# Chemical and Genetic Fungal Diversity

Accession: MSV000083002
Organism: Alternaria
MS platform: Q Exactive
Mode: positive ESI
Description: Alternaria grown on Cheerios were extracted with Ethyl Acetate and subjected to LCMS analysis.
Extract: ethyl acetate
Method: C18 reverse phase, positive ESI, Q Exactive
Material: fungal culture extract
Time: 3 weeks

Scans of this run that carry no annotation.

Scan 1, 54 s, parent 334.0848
(158.974 11)
(176.985 5)
(224.036 2)
(252.031 7)
(257.080 2)
(270.042 84)
(271.045 6)
(288.053 97)
(289.056 7)
(293.058 100)
(294.061 7)
(311.069 26)
(312.073 2)
(334.085 6)

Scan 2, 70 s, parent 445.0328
(110.060 15)
(134.060 37)
(151.979 13)
(181.990 12)
(194.961 11)
(205.990 15)
(222.992 14)
(224.001 100)
(242.011 18)
(267.990 14)
(272.024 16)
(273.032 36)
(296.024 29)
(297.032 65)
(314.035 11)
(315.042 31)
(339.042 14)
(341.021 10)

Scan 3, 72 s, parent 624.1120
(56.965 14)
(60.012 2)
(69.997 10)
(142.886 2)
(184.029 3)
(190.019 3)
(208.028 46)
(226.039 100)
(227.042 2)
(244.049 5)
(252.017 2)
(299.071 3)
(341.080 28)
(343.061 3)
(359.091 13)
(453.442 2)
(461.769 2)
(516.625 2)

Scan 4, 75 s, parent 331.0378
(121.029 15)
(121.065 44)
(149.060 39)
(151.979 18)
(181.990 21)
(192.995 15)
(194.974 19)
(205.008 24)
(205.990 28)
(208.990 19)
(213.980 13)
(223.005 69)
(224.000 47)
(246.021 35)
(249.980 14)
(266.982 15)
(267.990 100)
(291.007 13)

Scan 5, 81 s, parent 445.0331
(110.060 16)
(134.060 33)
(151.979 12)
(181.990 12)
(205.990 18)
(213.980 8)
(222.992 8)
(224.001 100)
(242.011 19)
(267.990 15)
(272.024 10)
(273.032 34)
(296.024 20)
(297.032 59)
(314.034 8)
(315.042 28)
(339.042 16)
(341.022 9)

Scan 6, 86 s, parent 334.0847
(158.974 9)
(176.985 4)
(221.012 4)
(239.022 2)
(252.031 7)
(257.024 3)
(257.080 2)
(270.042 72)
(271.045 5)
(283.013 5)
(287.035 9)
(288.053 84)
(289.056 6)
(293.058 100)
(294.062 9)
(299.035 8)
(311.069 21)
(334.084 5)

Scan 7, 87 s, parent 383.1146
(109.101 3)
(118.065 4)
(130.065 8)
(147.117 3)
(190.086 11)
(247.023 4)
(259.021 16)
(271.021 4)
(289.032 77)
(289.065 4)
(290.035 14)
(291.030 12)
(301.031 100)
(302.034 20)
(303.029 17)
(319.044 17)
(320.044 5)
(337.074 25)

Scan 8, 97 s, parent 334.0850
(158.974 10)
(176.985 5)
(221.012 4)
(239.022 4)
(252.031 7)
(257.024 3)
(270.042 77)
(271.045 5)
(283.013 6)
(287.035 9)
(288.053 86)
(289.056 6)
(293.058 100)
(294.062 8)
(299.035 10)
(311.069 25)
(312.072 2)
(334.085 6)

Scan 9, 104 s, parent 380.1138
(118.065 4)
(130.065 5)
(148.076 3)
(172.076 3)
(178.042 5)
(190.086 7)
(220.052 3)
(245.024 7)
(257.024 17)
(258.009 3)
(269.025 5)
(281.026 3)
(287.035 80)
(288.039 7)
(299.035 100)
(300.038 9)
(317.045 20)
(335.056 10)

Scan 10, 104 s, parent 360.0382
(116.107 6)
(123.117 2)
(177.089 3)
(207.099 2)
(216.123 4)
(257.089 6)
(272.081 2)
(360.038 100)

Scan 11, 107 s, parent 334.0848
(130.065 1)
(158.974 12)
(176.985 6)
(224.036 2)
(252.031 8)
(257.024 2)
(270.042 84)
(271.045 6)
(283.013 2)
(287.034 4)
(288.053 94)
(289.056 7)
(293.058 100)
(294.061 8)
(299.034 4)
(311.069 23)
(312.072 2)
(334.085 5)

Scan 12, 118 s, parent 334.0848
(147.969 1)
(158.974 12)
(176.985 7)
(223.005 6)
(224.037 2)
(248.036 2)
(252.031 9)
(257.080 1)
(270.042 91)
(271.045 7)
(280.027 2)
(288.053 100)
(289.056 7)
(293.058 90)
(294.061 9)
(311.069 22)
(312.072 2)
(334.085 6)

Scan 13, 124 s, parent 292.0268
(81.070 4)
(95.086 5)
(121.065 4)
(123.080 4)
(194.974 5)
(201.091 4)
(212.985 3)
(223.005 100)
(224.009 7)
(229.086 13)
(239.070 3)
(245.080 4)
(251.000 4)
(257.081 51)
(264.032 3)
(270.042 5)
(275.092 15)
(288.053 6)

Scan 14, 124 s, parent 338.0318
(55.935 6)
(90.948 5)
(97.065 4)
(121.029 47)
(121.065 6)
(122.032 4)
(133.065 6)
(147.969 4)
(194.974 4)
(207.011 13)
(223.005 100)
(224.008 7)
(240.966 6)
(248.037 10)
(251.000 20)
(269.011 18)
(280.027 6)
(297.005 28)

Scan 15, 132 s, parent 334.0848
(158.974 10)
(176.985 5)
(194.974 3)
(223.005 97)
(224.008 26)
(252.030 6)
(264.032 3)
(269.011 3)
(270.042 72)
(271.045 6)
(288.053 74)
(289.056 6)
(292.027 5)
(293.058 100)
(294.062 8)
(311.069 22)
(312.072 3)
(334.085 6)

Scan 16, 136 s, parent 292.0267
(81.070 4)
(95.085 7)
(123.080 4)
(158.974 3)
(193.050 3)
(194.974 5)
(201.091 4)
(223.005 100)
(224.008 6)
(229.086 16)
(231.102 4)
(239.071 3)
(245.082 4)
(257.081 67)
(270.042 6)
(273.076 4)
(275.091 21)
(288.053 7)

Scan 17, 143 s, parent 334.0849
(158.974 11)
(176.985 6)
(211.050 3)
(223.005 7)
(224.010 2)
(224.036 2)
(252.031 8)
(257.081 1)
(270.042 83)
(271.046 6)
(288.053 94)
(289.056 7)
(293.058 100)
(294.062 9)
(311.069 25)
(312.072 2)
(316.093 2)
(334.085 8)

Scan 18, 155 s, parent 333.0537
(70.958 2)
(142.979 2)
(158.974 1)
(160.989 1)
(168.995 3)
(199.006 1)
(251.000 4)
(269.011 100)
(270.014 8)
(270.043 9)
(287.021 30)
(288.024 2)
(288.053 10)
(292.027 31)
(293.029 2)
(293.058 14)
(311.069 4)
(333.056 2)

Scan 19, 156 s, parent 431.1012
(170.118 3)
(182.118 3)
(183.033 2)
(197.081 2)
(201.044 4)
(209.048 3)
(214.107 11)
(235.027 9)
(253.038 100)
(254.042 7)
(269.010 1)
(271.049 68)
(272.053 5)
(276.054 7)
(294.064 2)
(412.285 7)
(413.288 3)
(431.101 40)

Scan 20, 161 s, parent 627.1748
(122.060 3)
(163.076 2)
(235.028 8)
(253.039 100)
(254.044 2)
(269.011 3)
(271.049 73)
(272.053 2)
(272.081 6)
(272.961 2)
(276.055 7)
(290.092 2)
(295.040 9)
(405.112 3)
(431.049 3)
(431.102 83)
(432.131 11)
(568.087 3)

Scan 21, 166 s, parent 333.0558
(116.109 5)
(142.030 9)
(215.032 29)
(247.028 22)
(250.999 5)
(265.039 56)
(269.011 100)
(270.013 9)
(270.043 32)
(271.058 8)
(283.049 18)
(287.021 28)
(288.053 37)
(289.068 6)
(292.027 34)
(293.059 42)
(311.070 8)
(333.057 21)

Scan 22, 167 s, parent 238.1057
(81.070 3)
(109.065 4)
(125.022 5)
(125.060 3)
(137.060 12)
(139.039 4)
(142.050 4)
(153.091 9)
(163.074 6)
(181.086 6)
(196.097 3)
(196.987 3)
(197.081 42)
(198.113 100)
(203.034 4)
(219.066 7)
(221.080 3)
(238.106 8)

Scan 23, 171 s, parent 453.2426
(151.073 50)
(163.072 2)
(165.088 75)
(166.093 2)
(195.099 100)
(196.103 4)
(197.115 4)
(220.065 30)
(227.125 28)
(238.075 10)
(239.126 2)
(264.055 5)
(265.038 3)
(282.066 9)
(287.051 5)
(326.077 2)
(330.064 3)
(413.266 3)

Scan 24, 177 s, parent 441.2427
(122.071 9)
(139.073 6)
(151.073 29)
(153.088 72)
(163.073 7)
(165.088 78)
(177.089 6)
(181.083 15)
(183.099 56)
(195.099 100)
(196.102 4)
(207.066 6)
(215.125 6)
(227.125 23)
(239.125 7)
(345.164 35)
(377.192 5)
(409.217 7)

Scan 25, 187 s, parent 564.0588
(217.049 5)
(235.061 4)
(247.977 7)
(248.985 13)
(263.000 30)
(276.980 14)
(281.011 18)
(393.042 23)
(394.044 3)
(411.053 6)
(420.029 100)
(421.032 13)
(434.065 3)
(435.052 70)
(436.056 10)
(453.063 73)
(454.067 11)
(523.029 4)

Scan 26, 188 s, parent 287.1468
(69.034 2)
(113.060 21)
(130.065 1)
(151.073 20)
(163.073 100)
(164.077 3)
(165.055 1)
(165.088 6)
(177.088 5)
(181.083 27)
(195.099 13)
(207.099 3)
(225.110 17)
(242.080 2)
(243.023 5)
(269.021 2)
(270.076 8)
(287.144 2)

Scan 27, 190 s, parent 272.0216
(68.997 7)
(104.955 7)
(123.044 6)
(146.966 5)
(151.039 100)
(152.042 16)
(165.088 78)
(166.093 6)
(195.099 23)
(197.018 12)
(203.028 6)
(215.034 4)
(216.041 5)
(229.007 47)
(230.011 9)
(253.007 4)
(255.065 14)
(272.022 26)

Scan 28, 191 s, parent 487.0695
(287.070 30)
(288.074 4)
(303.066 5)
(305.081 13)
(315.065 100)
(316.069 16)
(333.076 22)
(339.065 12)
(343.040 3)
(357.076 6)
(359.036 7)
(367.060 26)
(368.064 4)
(371.037 4)
(385.070 14)
(387.032 8)
(397.016 9)
(433.037 4)

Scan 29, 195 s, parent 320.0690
(127.039 11)
(151.039 38)
(163.073 26)
(191.070 11)
(193.050 8)
(195.099 7)
(225.110 15)
(238.015 6)
(256.027 65)
(259.060 70)
(260.064 16)
(274.037 62)
(279.043 100)
(280.046 8)
(297.053 19)
(301.070 20)
(302.074 7)
(320.069 10)

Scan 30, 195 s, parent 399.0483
(86.096 1)
(116.070 1)
(116.107 1)
(148.075 1)
(243.075 1)
(263.058 1)
(299.100 2)
(303.028 1)
(311.054 1)
(339.027 40)
(340.030 3)
(353.103 1)
(357.096 1)
(381.101 1)
(382.092 1)
(399.048 100)

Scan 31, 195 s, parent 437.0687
(136.062 4)
(271.076 17)
(299.070 100)
(300.074 15)
(310.063 38)
(311.069 15)
(315.065 4)
(317.081 27)
(323.070 4)
(326.040 11)
(327.045 4)
(339.068 4)
(355.042 5)
(367.060 9)
(373.053 7)
(385.071 14)
(401.048 11)
(437.069 37)

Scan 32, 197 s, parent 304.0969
(113.060 56)
(136.076 5)
(163.073 18)
(164.070 10)
(165.089 9)
(181.083 10)
(195.099 8)
(219.065 15)
(225.110 5)
(240.054 15)
(243.065 12)
(245.044 8)
(258.065 100)
(259.065 8)
(261.076 10)
(276.075 23)
(281.081 13)
(287.055 22)

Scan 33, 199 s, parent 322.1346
(99.008 7)
(122.055 7)
(123.117 3)
(163.073 7)
(171.044 4)
(199.039 5)
(217.050 73)
(218.053 7)
(229.959 4)
(238.972 5)
(243.065 5)
(245.045 5)
(258.063 6)
(274.999 3)
(276.039 5)
(281.045 5)
(299.054 5)
(322.134 100)

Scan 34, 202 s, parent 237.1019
(67.018 2)
(136.084 1)
(152.042 1)
(164.079 1)
(191.070 21)
(192.074 100)
(193.076 17)
(218.089 10)
(219.091 2)
(237.102 46)

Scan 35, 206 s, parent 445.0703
(74.024 4)
(122.071 10)
(296.055 21)
(298.075 10)
(310.071 100)
(311.076 15)
(327.019 4)
(342.062 93)
(343.066 11)
(344.059 41)
(345.063 5)
(353.077 80)
(354.080 9)
(399.082 73)
(400.085 11)
(427.058 7)
(430.047 4)
(445.070 26)

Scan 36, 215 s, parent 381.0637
(86.096 21)
(219.065 7)
(231.029 3)
(231.065 4)
(243.065 4)
(247.042 12)
(261.076 13)
(263.055 4)
(272.068 20)
(275.037 100)
(276.041 11)
(293.048 15)
(303.050 6)
(305.066 8)
(316.118 4)
(334.071 5)
(362.122 4)
(381.064 3)

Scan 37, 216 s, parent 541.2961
(151.073 17)
(163.073 32)
(165.088 80)
(177.088 18)
(195.099 100)
(196.102 4)
(207.099 20)
(209.115 3)
(227.125 4)
(239.125 33)
(241.141 3)
(271.151 9)
(283.151 11)
(289.162 6)
(301.162 4)
(315.177 7)
(452.127 3)
(516.145 4)

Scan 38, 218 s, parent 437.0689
(163.072 1)
(217.086 3)
(219.065 1)
(261.076 1)
(287.070 16)
(288.075 3)
(291.054 2)
(298.061 1)
(299.070 100)
(300.073 13)
(309.064 1)
(315.065 17)
(316.073 56)
(317.078 14)
(335.043 1)
(437.069 55)

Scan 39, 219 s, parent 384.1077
(150.055 5)
(151.039 9)
(152.071 2)
(175.123 2)
(191.070 2)
(192.064 2)
(220.060 10)
(234.076 57)
(235.080 4)
(260.055 50)
(261.058 4)
(299.053 9)
(325.033 4)
(337.160 2)
(343.045 6)
(343.163 100)
(344.166 10)
(384.108 59)

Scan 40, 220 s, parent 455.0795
(257.090 6)
(259.075 3)
(287.070 100)
(288.075 17)
(289.049 1)
(303.066 2)
(305.081 2)
(307.060 5)
(315.065 97)
(316.072 50)
(317.077 6)
(324.132 2)
(333.076 17)
(334.080 3)
(342.142 4)
(349.184 3)
(437.068 5)
(455.080 5)

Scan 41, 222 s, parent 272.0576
(80.992 3)
(135.080 2)
(151.039 8)
(163.074 3)
(165.088 2)
(190.062 10)
(191.070 47)
(192.074 10)
(193.076 2)
(216.078 3)
(243.065 3)
(253.044 38)
(254.047 9)
(272.059 100)

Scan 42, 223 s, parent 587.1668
(125.069 2)
(136.062 2)
(139.084 2)
(170.048 22)
(170.079 2)
(171.056 100)
(172.060 3)
(196.095 3)
(267.132 5)
(281.093 9)
(299.103 49)
(300.107 3)
(301.119 20)
(310.045 3)
(541.163 2)
(543.178 2)
(569.162 4)
(587.167 42)

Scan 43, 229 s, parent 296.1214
(69.034 11)
(189.091 9)
(193.050 32)
(203.107 64)
(204.110 16)
(205.086 12)
(213.091 20)
(217.086 33)
(229.086 12)
(231.102 42)
(232.105 12)
(241.086 95)
(242.089 28)
(259.096 100)
(260.100 31)
(277.107 56)
(278.110 18)
(296.121 9)

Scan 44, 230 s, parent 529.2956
(151.073 15)
(153.088 11)
(163.073 27)
(165.088 79)
(177.088 77)
(183.099 15)
(195.099 100)
(207.099 82)
(223.130 27)
(225.109 17)
(237.110 11)
(239.125 32)
(253.141 18)
(269.136 12)
(271.152 12)
(283.152 48)
(301.162 12)
(433.216 16)

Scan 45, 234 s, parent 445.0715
(86.096 41)
(271.060 8)
(296.056 21)
(298.075 11)
(310.071 100)
(311.076 18)
(313.070 37)
(314.076 9)
(342.063 90)
(343.067 9)
(344.059 40)
(353.077 77)
(354.080 10)
(390.072 7)
(399.082 68)
(400.087 10)
(427.058 9)
(445.067 25)

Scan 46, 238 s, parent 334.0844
(130.065 3)
(158.974 8)
(176.984 3)
(224.037 2)
(229.086 1)
(252.031 7)
(257.081 5)
(270.042 63)
(271.044 5)
(272.068 1)
(275.092 2)
(288.053 62)
(289.055 5)
(293.058 100)
(294.061 10)
(311.069 19)
(312.071 2)
(334.085 12)

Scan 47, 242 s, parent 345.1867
(86.096 2)
(102.091 1)
(163.073 41)
(165.089 2)
(177.088 100)
(178.092 4)
(186.112 2)
(207.099 61)
(208.102 3)
(212.092 2)
(238.963 3)
(239.125 7)
(253.141 4)
(269.136 4)
(283.152 5)
(299.055 10)
(322.073 8)
(328.153 1)

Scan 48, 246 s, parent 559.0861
(257.081 35)
(271.060 89)
(272.063 7)
(283.060 7)
(301.071 38)
(321.075 9)
(325.034 49)
(353.029 100)
(354.035 18)
(365.064 9)
(456.124 7)
(469.085 11)
(479.113 13)
(482.100 13)
(489.118 7)
(513.079 19)
(531.092 18)
(559.083 22)

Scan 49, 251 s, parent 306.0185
(86.060 8)
(151.039 3)
(190.062 18)
(191.070 10)
(225.031 4)
(227.028 4)
(231.065 11)
(232.068 2)
(250.039 3)
(252.036 4)
(259.060 4)
(269.039 3)
(287.007 19)
(287.055 100)
(288.011 4)
(288.058 25)
(289.070 3)
(306.019 48)

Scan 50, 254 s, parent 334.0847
(154.086 4)
(158.974 8)
(180.102 6)
(252.031 6)
(269.081 5)
(270.042 63)
(271.044 5)
(272.092 22)
(273.097 10)
(287.055 15)
(288.053 67)
(289.051 11)
(293.058 100)
(294.061 9)
(300.087 7)
(305.081 8)
(311.069 19)
(334.084 28)

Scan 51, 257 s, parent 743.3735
(343.163 50)
(344.166 5)
(395.205 1)
(423.200 100)
(424.203 14)

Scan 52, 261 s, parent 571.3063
(151.073 6)
(163.073 22)
(165.088 22)
(177.088 85)
(178.093 3)
(195.099 30)
(207.099 100)
(208.102 5)
(225.110 12)
(239.125 15)
(253.141 8)
(257.135 2)
(269.136 9)
(283.151 55)
(284.155 4)
(301.162 15)
(315.178 4)
(553.115 3)

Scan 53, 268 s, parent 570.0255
(136.062 1)
(163.073 1)
(177.088 1)
(207.099 2)
(235.061 1)
(243.065 1)
(259.062 1)
(270.076 2)
(288.087 2)
(305.066 1)
(330.990 1)
(349.000 1)
(362.114 1)
(445.070 2)
(541.114 1)
(551.113 1)
(553.112 1)
(570.025 100)

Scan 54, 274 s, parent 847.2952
(171.149 15)
(199.144 21)
(217.097 10)
(238.155 11)
(256.181 8)
(302.150 20)
(312.171 44)
(330.181 10)
(358.038 8)
(358.212 9)
(376.050 10)
(378.051 22)
(415.060 13)
(415.234 100)
(416.237 22)
(433.070 25)
(434.114 33)
(434.207 31)

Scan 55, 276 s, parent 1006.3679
(171.149 15)
(199.144 20)
(217.097 8)
(238.155 9)
(245.044 9)
(302.150 19)
(312.170 40)
(330.181 10)
(358.212 10)
(415.234 100)
(416.237 10)
(457.128 16)
(467.112 16)
(469.128 9)
(485.123 28)
(513.118 12)
(557.108 8)
(575.118 16)

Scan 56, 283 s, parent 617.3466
(163.073 5)
(165.088 69)
(177.088 73)
(195.099 100)
(196.103 4)
(207.099 84)
(208.102 4)
(239.125 5)
(241.141 4)
(253.141 8)
(269.136 6)
(271.151 10)
(283.151 51)
(289.162 7)
(301.162 15)
(377.214 7)
(419.176 4)
(420.179 8)

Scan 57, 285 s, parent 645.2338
(177.088 2)
(207.099 3)
(278.982 2)
(334.997 2)
(336.004 15)
(345.017 6)
(350.056 3)
(374.056 5)
(391.062 1)
(392.067 96)
(393.069 9)
(419.090 2)
(448.129 100)
(449.132 12)
(537.065 1)
(609.048 5)
(627.058 6)
(628.058 1)

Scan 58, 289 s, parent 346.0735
(74.060 2)
(133.101 2)
(217.056 3)
(259.005 2)
(286.072 2)
(287.055 8)
(299.058 2)
(304.082 5)
(310.072 3)
(313.039 3)
(319.060 7)
(327.052 10)
(328.027 43)
(328.063 100)
(329.030 5)
(329.066 12)
(329.211 1)
(346.074 37)

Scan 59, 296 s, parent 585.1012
(165.088 20)
(177.088 61)
(195.099 30)
(207.099 80)
(223.130 17)
(225.109 11)
(237.109 33)
(239.125 13)
(243.065 11)
(253.141 22)
(283.151 32)
(310.044 14)
(313.162 14)
(376.129 21)
(543.037 15)
(549.168 11)
(567.183 16)
(585.101 100)

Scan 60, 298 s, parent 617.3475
(165.088 39)
(177.088 83)
(195.099 70)
(207.099 100)
(208.102 14)
(223.130 25)
(237.109 28)
(239.125 23)
(243.065 59)
(253.141 24)
(269.136 17)
(283.152 49)
(312.087 14)
(313.162 16)
(420.179 21)
(431.160 19)
(457.139 61)
(599.116 17)

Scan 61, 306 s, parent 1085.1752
(203.034 5)
(245.044 13)
(325.034 10)
(469.091 34)
(470.095 5)
(481.095 5)
(482.061 12)
(497.087 66)
(498.090 11)
(499.102 5)
(507.070 15)
(510.058 7)
(515.097 5)
(525.081 76)
(526.085 12)
(528.068 6)
(543.092 100)
(544.095 16)

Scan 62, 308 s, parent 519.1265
(186.058 3)
(243.065 6)
(244.073 2)
(255.065 3)
(273.076 100)
(274.079 21)
(297.075 3)
(315.086 86)
(316.090 23)
(317.092 2)
(427.119 2)
(455.113 2)
(472.117 1)
(473.127 2)
(483.108 4)
(500.136 5)
(501.120 11)
(502.124 2)

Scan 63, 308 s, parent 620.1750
(229.050 12)
(243.065 15)
(245.045 24)
(283.060 16)
(311.056 10)
(467.113 25)
(485.124 32)
(495.108 23)
(513.118 53)
(531.129 54)
(532.133 10)
(539.097 21)
(556.077 23)
(557.108 100)
(558.106 25)
(574.088 27)
(575.116 14)
(602.083 18)

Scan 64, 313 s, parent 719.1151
(259.042 14)
(270.076 100)
(271.084 42)
(274.053 8)
(282.076 10)
(302.048 21)
(317.011 15)
(319.028 9)
(337.082 48)
(383.088 26)
(427.059 11)
(445.070 16)
(567.115 8)
(593.096 8)
(598.080 19)
(599.083 12)
(600.094 21)
(626.073 17)

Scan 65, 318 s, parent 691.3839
(163.073 20)
(177.088 83)
(178.093 3)
(207.099 100)
(208.102 5)
(237.109 4)
(239.125 11)
(253.141 12)
(269.136 10)
(270.077 5)
(271.084 10)
(283.152 51)
(284.155 4)
(301.162 13)
(329.194 3)
(377.215 6)
(403.157 4)
(597.321 6)

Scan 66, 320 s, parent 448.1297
(180.102 2)
(278.983 5)
(293.993 2)
(334.996 3)
(336.004 22)
(345.017 11)
(350.056 5)
(374.056 6)
(384.123 5)
(392.067 100)
(393.069 12)
(397.094 2)
(412.118 14)
(413.121 3)
(419.091 2)
(430.129 17)
(431.132 3)
(448.131 70)

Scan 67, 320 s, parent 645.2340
(177.088 2)
(180.102 1)
(207.099 2)
(278.982 2)
(334.995 2)
(336.004 16)
(337.007 1)
(345.017 7)
(350.056 2)
(363.027 1)
(374.056 4)
(391.062 2)
(392.066 99)
(393.069 11)
(419.090 2)
(448.129 100)
(449.132 13)
(489.156 1)

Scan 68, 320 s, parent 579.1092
(193.050 22)
(203.034 22)
(219.065 33)
(243.065 22)
(245.045 53)
(273.076 26)
(297.040 19)
(325.034 100)
(497.086 38)
(499.103 87)
(500.108 17)
(515.097 44)
(517.112 22)
(525.081 34)
(543.089 92)
(544.093 19)
(561.102 34)
(579.115 55)

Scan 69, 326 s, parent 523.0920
(191.069 5)
(217.050 10)
(218.053 8)
(232.073 7)
(233.046 4)
(233.080 26)
(234.084 20)
(273.073 5)
(345.005 4)
(362.008 11)
(363.015 4)
(411.014 7)
(462.126 5)
(466.022 5)
(467.030 53)
(468.033 7)
(504.138 8)
(523.093 100)

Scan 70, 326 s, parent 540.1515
(163.073 2)
(165.088 5)
(177.055 15)
(195.099 3)
(205.050 34)
(206.053 2)
(233.045 100)
(234.048 6)
(271.060 4)
(273.076 3)
(464.053 2)
(465.152 2)
(467.074 2)
(480.047 13)
(495.070 12)
(497.083 3)
(522.039 8)
(523.066 43)

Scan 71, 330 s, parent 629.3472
(177.088 96)
(178.092 3)
(207.099 100)
(208.102 5)
(253.141 5)
(269.136 4)
(283.151 68)
(284.154 5)
(301.162 12)
(315.177 3)
(469.139 3)
(487.150 1)
(553.110 1)
(585.138 2)

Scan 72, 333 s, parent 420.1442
(121.066 4)
(197.084 2)
(282.076 3)
(293.068 1)
(308.092 83)
(309.095 11)
(326.102 9)
(327.105 1)
(362.105 2)
(363.112 3)
(402.133 100)
(403.137 18)
(420.140 51)

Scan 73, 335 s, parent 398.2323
(84.044 23)
(105.070 32)
(109.065 27)
(138.055 36)
(159.117 25)
(161.132 34)
(166.086 25)
(170.045 46)
(173.133 38)
(188.055 39)
(192.102 100)
(201.164 23)
(210.113 70)
(227.180 31)
(352.227 24)
(370.238 61)
(380.221 28)
(398.237 71)

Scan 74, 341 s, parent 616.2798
(285.040 23)
(286.043 2)
(360.226 1)
(362.105 2)
(363.113 2)
(419.176 100)
(420.179 11)
(512.080 1)
(538.059 1)
(588.374 1)
(598.076 1)
